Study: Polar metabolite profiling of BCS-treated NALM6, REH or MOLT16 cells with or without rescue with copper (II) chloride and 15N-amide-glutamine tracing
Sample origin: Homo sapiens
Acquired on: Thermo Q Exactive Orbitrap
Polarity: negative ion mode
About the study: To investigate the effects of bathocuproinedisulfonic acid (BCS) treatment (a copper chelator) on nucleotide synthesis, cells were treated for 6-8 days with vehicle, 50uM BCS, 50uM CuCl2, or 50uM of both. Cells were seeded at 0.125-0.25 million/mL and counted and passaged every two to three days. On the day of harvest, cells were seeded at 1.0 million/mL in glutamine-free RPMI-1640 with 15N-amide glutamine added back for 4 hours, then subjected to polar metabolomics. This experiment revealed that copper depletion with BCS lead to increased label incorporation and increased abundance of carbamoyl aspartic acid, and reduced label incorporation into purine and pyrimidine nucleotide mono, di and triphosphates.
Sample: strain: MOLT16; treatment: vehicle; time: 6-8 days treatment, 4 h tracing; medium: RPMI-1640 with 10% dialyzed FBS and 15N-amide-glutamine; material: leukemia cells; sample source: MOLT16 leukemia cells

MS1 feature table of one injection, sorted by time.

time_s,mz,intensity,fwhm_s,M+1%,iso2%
245,214.996,2.9e6,12,-,-
245,168.047,2.1e6,13,-,-
245,258.876,1.4e6,9,-,-
245,194.012,1.4e6,6,-,-
245,283.265,1.4e6,12,-,-
245,307.129,1.4e6,12,-,-
245,230.996,1.4e6,9,-,-
245,243.991,8.3e5,7,-,-
247,258.087,2.7e6,6,-,-
247,136.005,2.6e6,28,-,-
247,173.008,2.0e6,6,-,-
247,230.947,1.8e6,10,-,-
247,138.944,1.6e6,17,-,-
248,422.997,2.3e6,4,-,-
248,258.024,2.0e6,7,-,-
248,379.007,1.7e6,16,-,-
248,274.001,2.9e6,7,-,-
248,258.008,2.9e6,7,-,-
248,188.985,2.6e6,14,-,-
248,812.921,2.5e6,9,-,-
248,176.985,2.5e6,6,-,-
248,257.952,2.5e6,4,-,-
248,228.997,2.3e6,9,-,-
248,200.014,2.1e6,10,-,-
248,189.980,2.0e6,9,-,-
248,139.025,1.9e6,12,-,-
248,293.968,1.8e6,6,-,-
248,128.966,1.5e6,46,-,-
248,259.967,1.5e6,10,-,-
248,108.005,1.4e6,7,-,-
248,242.005,1.3e6,3,-,-
248,200.985,1.1e6,7,-,-
248,230.081,1.1e6,8,-,-
248,263.972,1.1e6,4,-,-
248,459.912,9.4e5,6,-,-
248,399.960,9.1e5,6,-,-
248,340.954,9.0e5,7,-,-
249,255.239,3.7e5,6,-,-
250,141.986,2.3e6,10,-,-
250,260.969,2.2e6,6,-,-
250,184.024,2.1e6,14,-,-
250,394.923,1.9e6,19,-,-
250,139.031,1.9e6,16,-,-
250,259.964,1.5e6,9,-,-
250,201.998,1.4e6,7,-,-
250,175.977,1.2e6,6,-,-
250,260.089,1.2e6,6,-,-
250,576.768,1.1e6,7,-,-
250,244.007,8.4e5,4,-,-
251,229.975,2.0e6,6,-,-
251,260.095,1.4e6,6,-,-
251,306.840,1.1e6,6,-,-
251,275.014,1.0e6,4,-,-
253,175.983,1.6e6,12,-,-
254,114.970,2.0e6,10,-,-
254,306.846,1.4e6,16,-,-
255,258.970,1.7e6,6,-,-
255,257.934,1.2e6,3,-,-
255,396.934,8.1e5,6,-,-
255,416.948,1.9e6,7,-,-
255,199.992,1.6e6,7,-,-
255,88.107,1.4e6,6,-,-
255,230.080,1.0e6,6,-,-
257,394.751,2.8e6,3,-,-
257,812.921,2.4e6,13,-,-
257,139.031,2.3e6,7,-,-
257,176.985,2.0e6,13,-,-
257,259.095,1.6e6,7,-,-
257,122.995,1.3e6,6,-,-
257,274.001,1.1e6,6,-,-
257,153.041,1.1e6,7,-,-
258,140.992,2.5e6,22,-,-
258,155.968,2.4e6,13,-,-
259,310.978,1.1e6,6,-,-
260,198.015,2.2e6,6,-,-
260,154.997,2.0e6,14,-,-
260,227.012,9.8e5,4,-,-
261,263.972,1.6e6,7,-,-
263,307.001,2.5e6,9,-,-
263,395.015,2.0e6,7,-,-
263,395.995,2.0e6,30,-,-
263,492.933,1.7e6,4,-,-
263,306.844,1.5e6,12,-,-
263,274.001,1.2e6,4,-,-
263,395.760,8.5e5,4,-,-
264,259.999,8.2e5,9,-,-
264,396.181,7.8e5,4,-,-
264,260.969,2.8e6,13,-,-
264,321.985,1.6e6,14,-,-
264,286.972,1.4e6,13,-,-
266,141.987,2.5e6,12,-,-
266,259.964,2.2e6,6,-,-
266,233.978,2.2e6,13,-,-
266,229.017,2.0e6,15,-,-
266,147.016,2.0e6,13,-,-
266,200.984,2.0e6,16,-,-
266,88.106,1.6e6,9,-,-
267,82.996,2.8e6,41,-,-
267,241.975,2.6e6,13,-,-
267,139.031,2.4e6,14,-,-
267,202.015,2.4e6,7,-,-
267,155.978,2.3e6,7,-,-
267,189.980,2.1e6,14,-,-
267,236.969,1.3e6,6,-,-
268,207.983,2.9e6,22,-,-
268,88.107,1.8e6,6,-,-
268,247.978,1.6e6,14,-,-
270,310.978,1.6e6,7,-,-
270,286.972,1.5e6,4,-,-
270,259.866,1.2e6,7,-,-
270,291.957,1.1e6,4,-,-
271,259.873,1.5e6,22,-,-
271,229.975,2.4e6,4,-,-
271,218.991,2.2e6,6,-,-
271,138.944,2.1e6,22,-,-
271,155.968,2.0e6,4,-,-
271,78.906,1.7e6,19,-,-
271,155.990,1.2e6,4,-,-
273,229.999,2.2e6,5,-,-
273,244.008,8.5e5,3,-,-
274,136.996,1.7e6,6,-,-
275,259.967,2.7e6,4,-,-
275,394.766,1.9e6,3,-,-
275,263.972,1.2e6,9,-,-
276,395.008,2.5e6,4,-,-
276,307.127,1.6e6,4,-,-
276,307.009,1.3e6,12,-,-
276,382.948,1.3e6,4,-,-
276,305.979,1.2e6,4,-,-
277,338.958,2.8e6,6,-,-
277,458.910,1.6e6,3,-,-
277,302.014,1.4e6,3,-,-
277,429.936,1.1e6,4,-,-
277,259.866,1.1e6,4,-,-
282,257.948,2.2e6,5,-,-
283,206.991,2.5e6,12,-,-
283,108.005,2.3e6,13,-,-
283,258.874,1.8e6,12,-,-
284,139.031,2.4e6,12,-,-
284,229.975,2.4e6,10,-,-
284,261.990,2.1e6,5,-,-
284,198.015,1.9e6,10,-,-
284,307.128,1.8e6,11,-,-
284,246.970,1.5e6,6,-,-
284,350.987,1.5e6,4,-,-
284,154.049,1.4e6,7,-,-
284,260.090,1.2e6,5,-,-
284,230.081,1.1e6,7,-,-
286,822.911,2.5e6,9,-,-
286,138.970,2.5e6,6,-,-
286,147.016,2.4e6,7,-,-
287,259.095,1.5e6,13,-,-
287,228.997,2.8e6,10,-,-
287,129.021,2.4e6,10,-,-
287,259.871,1.7e6,11,-,-
287,146.008,1.4e6,9,-,-
287,260.094,1.3e6,16,-,-
289,178.988,2.5e6,13,-,-
289,215.988,2.2e6,9,-,-
289,230.996,2.1e6,6,-,-
289,286.972,1.8e6,13,-,-
289,227.012,1.7e6,12,-,-
289,258.874,1.6e6,10,-,-
290,176.985,2.8e6,9,-,-
290,235.978,2.5e6,22,-,-
290,175.983,2.3e6,13,-,-
290,306.844,2.2e6,10,-,-
290,241.975,2.0e6,12,-,-
290,173.027,1.8e6,13,-,-
290,155.978,1.7e6,14,-,-
290,310.978,1.6e6,10,-,-
291,395.946,1.5e6,7,-,-
291,259.965,9.5e5,6,-,-
291,350.987,7.3e5,6,-,-
292,173.008,2.8e6,17,-,-
293,82.996,2.8e6,33,-,-
293,229.017,2.4e6,16,-,-
293,200.984,2.1e6,4,-,-
293,217.983,1.7e6,4,-,-
293,202.015,1.7e6,10,-,-
293,259.867,1.4e6,7,-,-
294,259.999,1.0e6,5,-,-
295,247.978,2.1e6,6,-,-
298,258.012,2.3e6,12,-,-
298,263.972,1.8e6,4,-,-
298,395.760,1.3e6,15,-,-
299,198.015,2.6e6,7,-,-
299,108.005,1.8e6,7,-,-
300,395.946,3.0e6,10,-,-
300,247.985,6.6e5,8,-,-
300,147.016,2.4e6,4,-,-
300,394.908,2.0e6,4,-,-
300,309.993,1.4e6,3,-,-
302,395.941,2.8e6,20,-,-
302,88.107,2.8e6,6,-,-
302,795.937,2.7e6,6,-,-
302,207.983,2.7e6,7,-,-
302,259.963,2.5e6,3,-,-
302,129.021,2.0e6,10,-,-
302,307.128,1.7e6,16,-,-
